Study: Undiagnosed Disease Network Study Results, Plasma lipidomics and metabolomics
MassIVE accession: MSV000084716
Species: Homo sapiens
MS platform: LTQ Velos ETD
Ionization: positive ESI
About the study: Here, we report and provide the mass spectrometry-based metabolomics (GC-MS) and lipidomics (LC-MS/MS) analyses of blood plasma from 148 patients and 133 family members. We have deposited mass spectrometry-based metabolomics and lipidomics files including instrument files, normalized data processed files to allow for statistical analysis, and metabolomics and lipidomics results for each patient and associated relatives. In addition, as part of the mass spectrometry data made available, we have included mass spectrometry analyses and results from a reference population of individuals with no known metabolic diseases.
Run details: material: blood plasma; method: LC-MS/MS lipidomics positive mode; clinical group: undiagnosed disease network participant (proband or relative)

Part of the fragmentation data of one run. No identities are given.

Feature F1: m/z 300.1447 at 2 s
[283.2350, 999]
[282.2375, 277]
[273.0818, 56]
[264.2923, 61]
[254.1960, 218]
[240.0725, 61]
[211.9206, 171]
[210.1865, 47]
[202.1851, 72]
[99.1201, 56]

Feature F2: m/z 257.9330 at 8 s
[241.0298, 999]
[239.2221, 321]
[225.2776, 345]
[217.0961, 514]
[216.2175, 864]
[202.2138, 744]
[183.1819, 367]
[165.1227, 523]
[117.1275, 346]
[99.1100, 471]

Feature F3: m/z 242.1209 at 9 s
[225.2048, 647]
[224.0395, 685]
[200.9475, 757]
[200.0620, 999]
[182.1645, 347]
[179.1380, 407]
[157.1105, 467]
[141.0749, 72]
[109.9479, 194]
[102.0609, 149]

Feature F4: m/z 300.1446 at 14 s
[283.1898, 999]
[282.2835, 436]
[269.1806, 70]
[258.0311, 60]
[254.9499, 297]
[247.2981, 82]
[237.0130, 51]
[226.1647, 77]
[172.1393, 198]
[123.0753, 75]

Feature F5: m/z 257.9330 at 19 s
[241.0738, 999]
[240.1697, 994]
[239.1428, 331]
[236.1280, 317]
[217.2318, 192]
[201.1074, 334]
[198.1414, 179]
[185.0572, 346]
[129.0202, 333]
[118.0163, 256]

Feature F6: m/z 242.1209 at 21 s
[225.1583, 999]
[224.1044, 588]
[209.9041, 187]
[207.1714, 369]
[200.0381, 140]
[184.0208, 203]
[182.1108, 348]
[149.1963, 123]
[144.0032, 109]
[106.0575, 138]

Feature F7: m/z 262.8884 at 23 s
[245.8716, 141]
[245.0278, 999]
[244.3060, 114]
[221.9101, 46]
[217.1342, 52]
[164.9058, 382]
[161.1548, 55]
[149.0678, 87]
[142.9495, 46]
[132.0576, 269]

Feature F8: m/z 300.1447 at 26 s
[283.2366, 999]
[282.2179, 466]
[265.1681, 102]
[255.2020, 161]
[254.1185, 159]
[242.1880, 73]
[240.2239, 148]
[215.0331, 64]
[168.0313, 144]
[161.0950, 74]

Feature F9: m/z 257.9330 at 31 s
[241.2067, 999]
[240.2786, 244]
[239.2288, 236]
[216.9368, 174]
[214.0988, 131]
[199.0856, 178]
[198.1804, 180]
[175.0915, 141]
[158.9691, 242]
[143.0156, 135]

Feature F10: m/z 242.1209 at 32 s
[232.0909, 275]
[225.1096, 456]
[214.2502, 171]
[200.9720, 805]
[200.0217, 581]
[196.1015, 257]
[182.0889, 999]
[163.9644, 196]
[162.8801, 174]
[105.9462, 148]

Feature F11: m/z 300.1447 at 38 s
[283.2442, 999]
[281.7733, 384]
[258.9844, 107]
[255.0054, 67]
[254.2398, 70]
[227.1879, 69]
[190.1831, 105]
[168.1485, 80]
[160.8582, 61]
[155.8664, 59]

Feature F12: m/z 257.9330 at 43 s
[241.1897, 503]
[240.1089, 399]
[239.1299, 365]
[216.8100, 999]
[213.0631, 169]
[201.0203, 139]
[199.0908, 160]
[183.0725, 217]
[140.1775, 313]
[137.9692, 121]

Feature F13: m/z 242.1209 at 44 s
[225.0963, 270]
[224.1505, 999]
[210.0850, 121]
[206.1590, 250]
[201.0636, 126]
[182.1513, 119]
[159.9517, 108]
[128.1418, 139]
[127.1238, 101]
[105.9958, 133]

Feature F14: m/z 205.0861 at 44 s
[205.0864, 999]
[163.0974, 84]
[159.1183, 89]
[138.9929, 117]
[137.1800, 60]
[126.8846, 59]
[107.0563, 63]
[105.0732, 63]
[104.0706, 102]
[99.0223, 61]

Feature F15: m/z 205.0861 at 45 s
[188.1102, 127]
[187.0679, 146]
[164.0242, 148]
[161.0719, 149]
[158.9212, 230]
[150.0730, 49]
[149.0167, 999]
[107.0663, 56]
[104.0358, 104]
[99.1081, 59]

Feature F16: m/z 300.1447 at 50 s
[283.0962, 999]
[282.1848, 814]
[270.2939, 90]
[266.3015, 55]
[256.1783, 88]
[237.7914, 84]
[199.1871, 67]
[190.2325, 137]
[176.1164, 50]
[174.2149, 68]

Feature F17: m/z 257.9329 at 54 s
[241.2130, 999]
[240.2730, 578]
[217.2031, 244]
[212.1508, 210]
[187.1812, 205]
[183.0720, 323]
[178.1956, 309]
[173.1662, 337]
[147.1516, 206]
[99.0486, 543]

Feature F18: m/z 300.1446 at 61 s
[283.1806, 999]
[282.1010, 601]
[268.2541, 91]
[265.1870, 74]
[264.2079, 212]
[241.0435, 130]
[240.1886, 90]
[155.0996, 117]
[109.0859, 101]
[106.0711, 155]

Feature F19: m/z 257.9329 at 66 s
[241.0908, 999]
[240.2103, 580]
[239.0453, 71]
[216.9998, 199]
[201.1731, 123]
[199.1071, 326]
[169.9604, 94]
[136.1033, 78]
[129.0045, 75]
[100.9333, 131]

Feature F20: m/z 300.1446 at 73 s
[283.1588, 999]
[282.2159, 782]
[273.1185, 93]
[264.2075, 77]
[256.2761, 112]
[240.2208, 154]
[226.2200, 97]
[223.2693, 110]
[167.9591, 83]
[167.0973, 80]

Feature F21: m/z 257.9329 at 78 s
[241.1490, 999]
[240.1492, 562]
[239.1438, 291]
[230.2132, 103]
[226.0122, 93]
[216.8600, 707]
[215.2680, 99]
[201.1316, 132]
[198.2545, 394]
[98.9420, 273]

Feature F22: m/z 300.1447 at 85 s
[283.2535, 999]
[282.1839, 333]
[255.2391, 85]
[241.9357, 58]
[238.0073, 100]
[228.1993, 51]
[226.1687, 61]

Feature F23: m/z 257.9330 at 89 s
[241.1213, 999]
[240.2059, 293]
[239.1555, 141]
[216.8654, 253]
[198.0429, 115]
[186.1028, 67]
[164.0795, 160]
[124.8532, 113]
[117.0943, 65]
[99.0459, 137]

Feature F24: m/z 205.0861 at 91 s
[187.1900, 113]
[177.2192, 127]
[163.0711, 147]
[148.9696, 999]
[147.0643, 64]
[145.1037, 64]
[137.1361, 54]
[105.0795, 77]
[104.0698, 163]
[97.0966, 43]

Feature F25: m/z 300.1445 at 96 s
[283.1761, 999]
[265.2914, 250]
[263.1572, 73]
[259.2587, 68]
[254.1149, 174]
[240.0046, 63]
[237.1463, 171]
[222.1773, 75]
[155.1824, 64]
[106.0048, 73]

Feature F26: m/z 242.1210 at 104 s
[225.1219, 956]
[224.1683, 999]
[223.1697, 149]
[200.0701, 848]
[199.1277, 284]
[196.1460, 500]
[181.8525, 574]
[158.1244, 241]
[139.8869, 71]
[105.0649, 175]

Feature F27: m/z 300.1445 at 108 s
[283.0934, 999]
[282.2140, 257]
[272.1951, 78]
[258.7641, 94]
[240.9578, 116]
[225.1082, 98]
[211.9762, 68]
[199.0963, 126]
[179.0934, 61]
[112.0530, 178]

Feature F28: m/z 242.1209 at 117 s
[225.1712, 737]
[224.1226, 999]
[199.7796, 497]
[198.0193, 51]
[196.1801, 117]
[182.1389, 289]
[179.8512, 64]
[168.0485, 91]
[143.1618, 55]
[121.0246, 101]

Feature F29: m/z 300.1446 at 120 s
[283.1690, 999]
[282.2792, 482]
[270.1579, 77]
[264.1436, 59]
[254.1680, 53]
[226.0367, 108]
[174.1497, 61]
[167.9663, 71]
[123.0653, 91]

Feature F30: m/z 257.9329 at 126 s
[241.1998, 999]
[240.2833, 884]
[229.1088, 208]
[217.0713, 571]
[213.1857, 769]
[198.1320, 412]
[184.0529, 387]
[165.1674, 225]
[127.1426, 178]
[98.9536, 350]

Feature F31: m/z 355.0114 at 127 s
[337.2942, 999]
[311.1326, 209]
[310.1287, 296]
[309.1368, 959]
[294.8869, 529]
[293.0985, 183]
[281.2585, 355]
[263.2353, 195]
[256.9232, 299]
[255.2298, 330]

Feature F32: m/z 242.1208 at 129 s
[225.2035, 239]
[224.0979, 999]
[206.2004, 131]
[201.0550, 419]
[200.1091, 393]
[198.1111, 253]
[197.1749, 169]
[182.1218, 474]
[177.1525, 160]
[86.1143, 126]

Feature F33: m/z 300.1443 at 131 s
[283.0749, 999]
[282.1158, 462]
[265.1490, 107]
[264.3214, 220]
[258.8443, 79]
[254.0701, 135]
[242.8689, 130]
[242.0945, 189]
[168.1047, 139]
[113.0724, 90]

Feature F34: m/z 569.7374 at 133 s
[553.1223, 85]
[552.3708, 161]
[551.2019, 152]
[524.9189, 154]
[512.1531, 72]
[511.1735, 102]
[509.2293, 59]
[495.4158, 83]
[489.8246, 61]
[471.4946, 999]

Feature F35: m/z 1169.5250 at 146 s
[585.2064, 636]
[584.1923, 999]
[583.1872, 642]
[297.0204, 54]

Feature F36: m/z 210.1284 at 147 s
[193.1022, 468]
[192.0961, 999]
[191.0899, 285]
[151.0917, 73]
[150.0854, 164]
[149.0793, 48]

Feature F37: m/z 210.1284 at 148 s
[193.0542, 487]
[192.0717, 999]
[191.0724, 297]

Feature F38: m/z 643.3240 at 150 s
[584.1468, 752]
[570.1330, 999]
[501.1567, 428]
[401.4694, 403]
[328.8322, 553]
[319.1064, 437]
[310.1029, 930]
[260.1114, 640]
[254.0932, 772]
[133.0864, 589]

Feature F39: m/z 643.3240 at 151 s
[626.3203, 276]
[625.1057, 477]
[585.3000, 999]
[583.2496, 507]
[558.1989, 270]
[545.3393, 351]
[530.3898, 276]
[434.1469, 772]
[342.2179, 309]
[254.1385, 226]

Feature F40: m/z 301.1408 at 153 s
[301.1436, 999]
[283.1078, 16]
[255.1130, 100]
[241.0980, 9]
[240.2326, 199]

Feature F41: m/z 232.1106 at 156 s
[215.0784, 547]
[214.1087, 999]
[186.0201, 48]
[97.0481, 77]
[96.0412, 143]
[76.0608, 82]

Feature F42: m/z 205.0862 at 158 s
[188.0798, 999]
[163.0336, 176]
[159.1937, 138]
[149.1256, 132]

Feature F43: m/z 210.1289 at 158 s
[193.1022, 462]
[192.0960, 999]
[191.0899, 275]
[151.0917, 73]
[150.0854, 175]
[149.0793, 52]

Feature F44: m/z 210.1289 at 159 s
[193.1046, 476]
[192.0897, 999]
[191.0573, 240]

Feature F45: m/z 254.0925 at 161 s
[254.0928, 999]
[237.1176, 41]
[236.1336, 60]
[219.1070, 56]
[204.1073, 51]
[157.0610, 21]
[150.0854, 31]
[149.1014, 228]

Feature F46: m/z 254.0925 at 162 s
[237.1079, 999]
[236.0682, 571]
[222.0546, 193]
[219.0711, 463]
[194.1819, 51]
[171.9761, 86]
[156.9763, 92]
[149.9675, 56]
[149.0290, 782]

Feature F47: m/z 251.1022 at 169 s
[233.1066, 801]
[215.1584, 222]
[209.0068, 259]
[205.1488, 129]
[195.0782, 100]
[193.0174, 290]
[175.0499, 845]
[135.1340, 148]
[128.9735, 472]
[116.9869, 999]

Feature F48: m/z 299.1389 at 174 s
[281.1528, 999]
[271.1070, 390]
[263.1714, 369]
[258.1190, 269]
[255.1389, 269]
[253.2903, 471]
[243.1863, 226]
[225.1200, 235]
[211.2283, 283]
[209.1177, 250]

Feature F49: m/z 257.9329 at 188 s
[241.1255, 999]
[240.1188, 850]
[239.1670, 419]
[221.1038, 275]
[216.9477, 326]
[216.1516, 683]
[198.1314, 910]
[197.0978, 366]
[136.0522, 307]
[125.0767, 318]

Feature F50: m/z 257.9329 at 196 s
[241.2382, 999]
[240.2278, 486]
[223.1780, 211]
[216.7766, 975]
[215.1645, 144]
[214.2203, 132]
[213.1483, 172]
[198.1902, 196]
[181.0206, 119]
[129.1185, 321]

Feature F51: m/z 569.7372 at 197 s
[553.3732, 103]
[552.3781, 152]
[551.2728, 474]
[524.6320, 120]
[511.1941, 98]
[509.1369, 150]
[507.0963, 185]
[485.1482, 124]
[471.7765, 814]
[471.0284, 999]

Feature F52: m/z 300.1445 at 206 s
[283.1432, 999]
[282.1888, 391]
[258.1215, 71]
[254.3109, 66]
[241.1325, 56]
[237.2244, 50]
[168.2045, 96]
[132.9855, 57]
[123.0817, 139]
[86.1167, 342]

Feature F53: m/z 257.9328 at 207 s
[241.1333, 999]
[240.1362, 858]
[239.1781, 786]
[228.9996, 215]
[216.9416, 700]
[205.1515, 175]
[197.2537, 152]
[155.1524, 372]
[99.0391, 207]
[85.0919, 611]

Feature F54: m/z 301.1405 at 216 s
[301.1439, 999]
[240.2326, 189]

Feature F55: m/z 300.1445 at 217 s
[283.1566, 999]
[265.1507, 76]
[255.2245, 168]
[254.1478, 107]
[243.9378, 78]
[240.1436, 258]
[200.1809, 75]
[187.9026, 74]
[165.0620, 122]
[131.0854, 102]

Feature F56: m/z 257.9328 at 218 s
[241.2532, 189]
[240.2068, 651]
[239.0498, 533]
[226.2626, 178]
[216.7495, 320]
[199.1873, 129]
[198.1969, 167]
[169.0221, 631]
[168.0335, 999]
[167.1876, 459]

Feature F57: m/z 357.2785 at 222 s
[339.2560, 999]
[321.3681, 300]
[275.2150, 721]
[261.1814, 514]
[247.2365, 703]
[243.1835, 445]
[235.1639, 350]
[229.1703, 342]
[221.1304, 774]
[215.2337, 532]

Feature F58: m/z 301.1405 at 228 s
[301.1440, 999]
[240.2327, 183]

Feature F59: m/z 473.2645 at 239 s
[456.1720, 105]
[455.3499, 999]
[437.3226, 757]
[427.4609, 133]
[415.2556, 125]
[413.7853, 124]
[413.1664, 253]
[412.3587, 181]
[377.2996, 140]
[371.1570, 122]

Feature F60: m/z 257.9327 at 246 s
[241.2733, 999]
[240.2349, 663]
[239.2717, 382]
[234.9802, 189]
[216.9975, 528]
[215.0282, 163]
[183.1556, 222]
[167.9959, 211]
[129.1704, 186]
[98.8943, 332]

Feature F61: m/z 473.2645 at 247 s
[455.2329, 999]
[437.1932, 368]
[427.3322, 126]
[417.1848, 75]
[415.2356, 224]
[412.4111, 139]
[411.1727, 83]
[377.3215, 96]
[371.2318, 108]
[204.7568, 84]

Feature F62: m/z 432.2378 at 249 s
[415.1855, 999]
[414.2646, 694]
[413.3369, 115]
[396.2682, 818]
[395.3521, 45]
[387.1847, 134]
[378.2322, 61]
[377.1583, 188]
[320.9923, 148]
[278.9943, 58]

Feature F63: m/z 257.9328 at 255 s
[241.1406, 999]
[240.0766, 645]
[239.1863, 327]
[225.1340, 115]
[216.9915, 198]
[214.1429, 131]
[201.0525, 100]
[200.1960, 105]
[197.2170, 96]
[159.0100, 103]

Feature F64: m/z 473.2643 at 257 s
[455.3529, 999]
[437.3414, 656]
[419.3256, 134]
[413.3322, 139]
[371.1622, 861]
[363.2549, 144]
[357.1465, 660]
[306.8533, 403]
[145.0686, 137]
[95.0859, 160]

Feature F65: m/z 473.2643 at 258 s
[456.3934, 123]
[455.3182, 999]
[437.3598, 479]
[419.2132, 69]
[415.0022, 75]
[413.4939, 107]
[412.8000, 81]
[377.2342, 75]
[371.2157, 92]
[357.1696, 72]

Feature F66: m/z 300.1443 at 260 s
[283.1449, 999]
[282.1758, 733]
[272.1374, 91]
[258.0485, 72]
[256.9884, 156]
[254.1736, 210]
[250.1266, 130]
[184.0780, 67]
[176.1061, 87]
[102.1385, 121]

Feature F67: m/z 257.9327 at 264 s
[241.1865, 999]
[240.0715, 579]
[239.2720, 247]
[230.0537, 117]
[221.0959, 104]
[196.1320, 116]
[183.1109, 177]
[169.1223, 72]
[152.1337, 99]
[110.9831, 66]

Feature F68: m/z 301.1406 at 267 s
[301.1432, 999]
[240.2325, 199]
[106.0648, 9]

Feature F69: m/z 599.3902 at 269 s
[581.3351, 74]
[499.2581, 999]
[467.3093, 516]
[459.2462, 100]
[416.1619, 105]
[385.2236, 363]
[302.1611, 338]
[298.1785, 968]
[216.0742, 802]
[184.1634, 599]

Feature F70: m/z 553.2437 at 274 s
[535.3049, 182]
[534.2495, 133]
[495.0843, 999]
[492.9619, 86]

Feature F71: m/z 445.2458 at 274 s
[445.2425, 461]
[427.3206, 999]
[409.3091, 543]
[399.3246, 430]
[385.3138, 258]
[364.8373, 517]
[343.1330, 339]
[300.1451, 188]
[296.8647, 237]
[284.8701, 716]

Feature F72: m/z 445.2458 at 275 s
[429.0835, 295]
[428.1780, 51]
[427.1860, 999]
[409.2297, 200]
[399.2412, 82]
[391.2232, 66]
[387.2017, 56]
[385.0819, 69]
[333.1218, 55]
[315.2054, 53]

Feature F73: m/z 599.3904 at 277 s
[581.0977, 83]
[501.2128, 40]
[499.1967, 397]
[467.2593, 163]
[385.1531, 263]
[302.0913, 129]
[298.0850, 999]
[216.0004, 266]
[184.0565, 544]
[166.1159, 49]

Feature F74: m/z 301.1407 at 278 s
[301.1439, 999]
[240.2327, 253]
[106.0649, 15]

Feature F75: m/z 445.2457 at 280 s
[427.3232, 824]
[409.3147, 677]
[379.7862, 390]
[364.8387, 638]
[343.1304, 716]
[331.8120, 372]
[303.9408, 423]
[284.8694, 999]
[230.2120, 399]
[100.9253, 341]

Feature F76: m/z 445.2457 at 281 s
[436.6740, 109]
[429.0518, 360]
[428.1825, 83]
[427.2223, 999]
[409.3155, 278]
[399.3628, 108]
[381.2921, 59]
[333.1648, 68]
[329.2549, 81]
[321.2629, 64]

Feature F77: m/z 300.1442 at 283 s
[283.1511, 999]
[282.1953, 876]
[264.2649, 122]
[257.0423, 153]
[254.2256, 197]
[250.1598, 111]
[249.0417, 182]
[197.1945, 116]
[138.0294, 121]
[137.1132, 104]

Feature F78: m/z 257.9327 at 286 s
[241.2260, 999]
[239.2437, 800]
[216.8686, 868]
[215.2026, 275]
[214.1000, 279]
[187.0997, 217]
[183.1752, 408]
[171.0296, 265]
[141.1387, 214]
[76.0843, 271]

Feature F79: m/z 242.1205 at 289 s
[225.1618, 943]
[224.1799, 999]
[223.1177, 159]
[214.2194, 219]
[211.1432, 168]
[206.1911, 284]
[199.2349, 174]
[182.0464, 481]
[181.1024, 165]
[109.0990, 158]

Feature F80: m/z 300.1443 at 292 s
[283.2802, 999]
[258.2424, 105]
[255.2119, 131]
[254.2872, 133]
[253.1703, 158]
[247.2126, 191]
[240.9853, 116]
[239.2804, 115]
[200.2091, 149]
[166.9832, 103]

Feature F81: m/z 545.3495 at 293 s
[527.4180, 820]
[526.7438, 237]
[513.4471, 103]
[509.3078, 220]
[503.1011, 105]
[501.3004, 111]
[487.4865, 130]
[485.1674, 999]
[460.7140, 163]
[447.0973, 123]

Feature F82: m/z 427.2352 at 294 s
[409.3101, 124]
[395.1363, 69]
[328.8343, 999]
[306.8520, 220]
[226.8874, 68]
[111.0439, 52]

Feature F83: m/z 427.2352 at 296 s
[418.3958, 152]
[410.1804, 508]
[409.1770, 999]
[395.1836, 176]
[391.2518, 482]
[367.2051, 110]
[343.0953, 209]
[329.0256, 222]
[287.1317, 213]
[269.1339, 628]

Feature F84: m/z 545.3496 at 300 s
[485.1063, 133]
[184.0758, 47]
[97.0840, 294]
[96.0807, 999]

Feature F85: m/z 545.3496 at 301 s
[528.3569, 291]
[527.3699, 776]
[526.5875, 204]
[508.5526, 128]
[501.4861, 151]
[489.2130, 163]
[487.2533, 145]
[485.0521, 999]
[450.1967, 248]
[447.3626, 154]

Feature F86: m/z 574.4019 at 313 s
[565.1404, 241]
[557.4141, 605]
[556.4356, 999]
[555.4376, 383]
[521.6573, 152]
[514.4140, 230]
[511.2040, 215]
[487.3595, 325]
[440.9593, 188]
[333.2309, 168]

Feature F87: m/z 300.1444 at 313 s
[283.1303, 756]
[282.2173, 999]
[256.3239, 105]
[240.1106, 52]
[225.2104, 57]
[212.2101, 58]
[199.0584, 174]
[156.1633, 58]
[145.0825, 96]
[125.0376, 59]

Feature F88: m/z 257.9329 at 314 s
[241.1805, 999]
[239.1806, 634]
[216.9541, 359]
[199.1520, 175]
[197.9347, 239]
[188.1723, 183]
[173.0501, 136]
[169.1305, 193]
[136.1040, 140]
[133.0903, 217]

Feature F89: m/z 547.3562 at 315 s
[547.3632, 152]
[529.4127, 70]
[466.7839, 95]
[386.8187, 321]
[306.8517, 699]
[305.1421, 161]
[284.8705, 999]
[234.9095, 146]
[211.0025, 71]
[133.0857, 100]

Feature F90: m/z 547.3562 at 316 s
[538.2312, 111]
[530.3188, 999]
[529.3401, 863]
[528.3362, 138]
[511.3658, 200]
[488.3552, 165]
[487.1960, 459]
[449.1164, 221]
[431.2519, 95]
[284.9269, 172]

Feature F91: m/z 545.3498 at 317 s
[545.3434, 229]
[528.3749, 240]
[527.4436, 866]
[526.4752, 434]
[519.3432, 233]
[500.7041, 393]
[487.2476, 312]
[485.2095, 999]
[327.3069, 209]
[239.2931, 185]

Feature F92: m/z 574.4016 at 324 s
[556.4557, 618]
[545.3235, 668]
[533.0626, 883]
[493.7505, 716]
[431.2260, 603]
[404.1927, 644]
[398.8289, 526]
[375.1672, 999]
[279.9771, 541]
[175.1217, 575]

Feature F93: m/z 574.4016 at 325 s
[557.3663, 399]
[556.4320, 999]
[555.4567, 401]
[514.1315, 103]
[511.1496, 142]
[497.0438, 75]
[488.4535, 112]
[487.2632, 112]
[477.3221, 84]
[278.1835, 73]

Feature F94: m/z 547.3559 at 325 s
[466.7852, 81]
[449.1107, 90]
[386.8193, 226]
[368.8041, 92]
[306.8523, 549]
[284.8705, 999]
[252.9193, 105]
[234.9100, 144]
[136.9310, 83]
[133.0867, 109]

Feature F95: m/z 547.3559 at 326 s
[530.2770, 999]
[529.4771, 845]
[528.6501, 219]
[489.2021, 147]
[488.0903, 242]
[487.0835, 437]
[449.0822, 610]
[323.1359, 152]
[305.1799, 117]
[284.9477, 227]

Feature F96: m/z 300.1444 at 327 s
[283.1817, 839]
[282.2210, 999]
[263.2830, 100]
[258.1931, 355]
[254.1813, 191]
[244.2108, 104]
[225.2608, 71]
[212.1718, 76]
[137.1639, 75]
[98.9281, 102]

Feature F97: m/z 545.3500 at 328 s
[527.4175, 999]
[526.4905, 177]
[509.4029, 260]
[491.8662, 104]
[485.0244, 485]
[455.3719, 127]
[447.0812, 179]
[415.3759, 175]
[291.1263, 125]
[123.0867, 187]

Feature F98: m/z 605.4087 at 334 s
[587.4449, 125]
[547.2894, 999]
[546.3138, 243]
[545.1077, 41]
[507.2716, 44]
[306.8156, 54]

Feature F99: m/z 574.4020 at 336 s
[556.4428, 561]
[555.4498, 601]
[546.3339, 547]
[533.0642, 999]
[493.7525, 528]
[393.0570, 427]
[279.2305, 503]
[208.1260, 449]
[143.9040, 371]
[139.1116, 513]

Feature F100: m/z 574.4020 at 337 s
[557.2245, 599]
[556.3336, 999]
[555.3785, 472]
[539.3463, 139]
[538.2150, 180]
[515.1984, 126]
[514.2251, 189]
[511.1903, 159]
[489.2736, 150]
[487.4456, 250]

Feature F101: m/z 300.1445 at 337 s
[283.8378, 175]
[283.1479, 999]
[282.1565, 948]
[265.1402, 177]
[258.1597, 346]
[255.1718, 137]
[244.2042, 93]
[239.2026, 96]
[226.0514, 131]
[218.0868, 300]

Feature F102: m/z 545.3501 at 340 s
[528.0278, 180]
[527.2083, 999]
[526.3269, 272]
[503.2203, 194]
[491.3012, 302]
[487.3484, 201]
[486.1397, 175]
[485.1977, 374]
[484.5388, 209]
[210.9722, 173]

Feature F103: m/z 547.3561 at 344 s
[386.8191, 258]
[357.1483, 119]
[323.1521, 91]
[306.8520, 524]
[292.2326, 122]
[284.8705, 999]
[252.9195, 110]
[234.9090, 118]
[165.0908, 104]
[133.0859, 144]

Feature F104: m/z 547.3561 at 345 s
[538.3091, 132]
[530.3406, 999]
[529.2520, 675]
[511.3640, 78]
[493.1799, 69]
[487.2869, 293]
[486.5378, 66]
[449.0282, 236]
[411.2184, 68]
[323.1826, 99]

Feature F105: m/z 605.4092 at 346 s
[587.1840, 128]
[547.2127, 999]
[546.2858, 258]
[306.7679, 41]

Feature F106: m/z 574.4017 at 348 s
[556.4533, 919]
[533.0671, 697]
[493.7497, 610]
[377.1992, 999]
[335.7196, 572]
[248.8554, 509]
[153.0551, 509]
[139.1125, 601]
[126.9198, 533]
[109.0298, 558]

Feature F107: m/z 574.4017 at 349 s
[557.3895, 511]
[556.4146, 999]
[555.4375, 491]
[538.3434, 199]
[537.3896, 92]
[515.2263, 100]
[511.1642, 133]
[488.2935, 90]
[487.1995, 104]
[377.2344, 93]

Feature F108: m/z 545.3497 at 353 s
[527.4551, 924]
[526.5690, 507]
[513.2995, 136]
[487.0732, 159]
[485.1288, 999]
[426.4205, 145]
[415.3359, 230]
[411.3960, 179]
[389.3402, 182]
[295.3670, 176]

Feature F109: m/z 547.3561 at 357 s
[538.7935, 154]
[538.1494, 197]
[530.2381, 827]
[529.3987, 999]
[528.6646, 236]
[511.3076, 100]
[488.3692, 94]
[487.1177, 562]
[449.0806, 71]
[284.8155, 61]

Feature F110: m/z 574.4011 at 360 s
[557.3358, 286]
[556.5352, 999]
[555.4847, 859]
[546.3861, 210]
[537.5168, 181]
[529.2883, 155]
[488.3757, 263]
[487.2211, 475]
[457.9671, 213]
[375.2838, 181]

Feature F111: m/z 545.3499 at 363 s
[527.2966, 999]
[526.2734, 580]
[509.1558, 107]
[482.7506, 222]
[418.1258, 108]
[385.1954, 220]
[368.4222, 192]
[356.9946, 103]
[313.3711, 94]
[184.1312, 205]

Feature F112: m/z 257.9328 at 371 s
[241.1911, 999]
[240.2082, 858]
[239.1045, 447]
[225.2805, 277]
[215.1963, 199]
[202.2117, 268]
[188.0976, 190]
[149.0648, 431]
[129.0940, 257]
[121.1089, 279]

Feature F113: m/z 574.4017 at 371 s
[556.4436, 995]
[555.4435, 995]
[459.3359, 315]
[413.7305, 357]
[377.1952, 999]
[375.1743, 448]
[371.1610, 406]
[296.9232, 315]
[241.1894, 297]
[133.0867, 327]

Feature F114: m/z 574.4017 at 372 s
[557.4092, 479]
[556.4270, 999]
[555.3942, 506]
[539.5081, 127]
[538.4119, 124]
[516.3817, 133]
[511.1444, 109]
[490.2348, 140]
[386.3939, 70]
[279.2625, 77]

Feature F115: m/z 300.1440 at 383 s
[284.0604, 127]
[283.1268, 784]
[282.2249, 999]
[264.2736, 257]
[258.1537, 166]
[254.0714, 153]
[245.2863, 102]
[242.0598, 104]
[195.0212, 120]
[194.2263, 166]

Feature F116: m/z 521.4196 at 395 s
[521.4211, 110]
[485.3998, 47]
[467.3893, 42]
[457.4044, 71]
[185.0771, 237]
[184.0736, 999]

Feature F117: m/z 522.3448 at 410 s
[504.3015, 999]
[503.3491, 547]
[486.3293, 126]
[485.3669, 156]
[468.3358, 79]
[467.3568, 68]
[458.3609, 78]
[457.3480, 91]
[185.0404, 110]
[184.0129, 255]

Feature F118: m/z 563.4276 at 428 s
[563.4286, 351]
[339.2508, 999]
[247.1672, 123]
